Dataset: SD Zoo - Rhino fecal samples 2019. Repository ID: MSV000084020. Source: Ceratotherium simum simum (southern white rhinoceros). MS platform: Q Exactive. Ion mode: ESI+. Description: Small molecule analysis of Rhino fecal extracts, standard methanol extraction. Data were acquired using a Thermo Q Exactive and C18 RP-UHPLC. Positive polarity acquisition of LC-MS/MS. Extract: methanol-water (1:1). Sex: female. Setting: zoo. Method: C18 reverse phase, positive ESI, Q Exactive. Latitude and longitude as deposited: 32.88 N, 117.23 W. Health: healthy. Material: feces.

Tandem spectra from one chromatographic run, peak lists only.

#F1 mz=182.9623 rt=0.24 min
(116.988, 0.15)
(134.999, 0.88)
(136.000, 0.12)
(144.983, 0.12)
(153.010, 0.51)
(158.972, 0.35)
(162.994, 1.00)
(163.995, 0.13)
(172.978, 0.17)
(176.983, 0.24)

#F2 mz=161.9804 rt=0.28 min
(133.035, 0.05)
(138.964, 0.08)
(156.975, 1.00)
(157.976, 0.06)
(161.980, 0.03)

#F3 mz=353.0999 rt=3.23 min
(84.081, 0.09)
(147.030, 0.04)
(196.097, 0.21)
(286.027, 0.03)
(289.191, 0.05)
(307.202, 0.04)
(353.100, 1.00)

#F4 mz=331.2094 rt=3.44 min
(91.867, 0.07)
(253.087, 0.06)
(267.102, 0.12)
(295.096, 0.36)
(331.212, 1.00)

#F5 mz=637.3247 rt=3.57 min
(271.146, 0.10)
(305.151, 0.07)
(329.188, 0.07)
(343.164, 0.37)
(344.173, 1.00)
(345.178, 0.10)
(364.048, 0.08)
(469.257, 0.07)
(570.384, 0.08)
(581.750, 0.09)

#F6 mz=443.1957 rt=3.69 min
(118.086, 0.04)
(160.097, 0.04)
(223.063, 0.03)
(241.075, 0.29)
(259.086, 1.00)
(260.089, 0.07)
(277.096, 0.57)
(278.098, 0.04)
(443.196, 0.25)

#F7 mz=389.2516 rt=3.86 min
(104.070, 0.05)
(109.962, 0.04)
(255.969, 0.05)
(299.956, 0.05)
(389.251, 1.00)

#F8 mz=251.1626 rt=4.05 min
(67.055, 0.03)
(81.070, 0.05)
(95.086, 0.05)
(137.059, 0.04)
(162.997, 0.04)
(187.148, 0.05)
(193.084, 0.08)
(205.158, 0.04)
(233.152, 0.11)
(251.162, 1.00)

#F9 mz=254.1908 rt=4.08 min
(95.086, 0.09)
(135.048, 0.05)
(224.144, 0.06)
(254.191, 1.00)

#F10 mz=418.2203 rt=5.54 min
(119.086, 1.00)
(120.089, 0.77)
(121.093, 0.14)
(177.794, 0.03)

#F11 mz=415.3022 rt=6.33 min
(76.042, 0.04)
(115.037, 0.37)
(119.086, 0.16)
(323.256, 0.07)
(415.304, 1.00)

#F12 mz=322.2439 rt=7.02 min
(130.871, 0.06)
(235.131, 0.08)
(265.106, 0.13)
(322.244, 1.00)

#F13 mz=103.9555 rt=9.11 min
(52.141, 0.05)
(55.453, 0.07)
(55.626, 0.05)
(58.066, 0.18)
(62.930, 1.00)
(76.271, 0.06)
(80.771, 0.06)
(89.793, 0.07)

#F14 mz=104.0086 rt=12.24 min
(60.987, 0.14)
(62.930, 0.05)
(78.997, 0.24)
(97.008, 1.00)
(99.003, 0.08)

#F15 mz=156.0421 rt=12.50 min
(72.937, 0.76)
(73.938, 0.12)
(74.097, 0.12)
(90.948, 0.23)
(113.964, 1.00)
(114.965, 0.08)
(115.964, 0.15)
(131.974, 0.46)
(132.959, 0.09)
(156.042, 0.84)
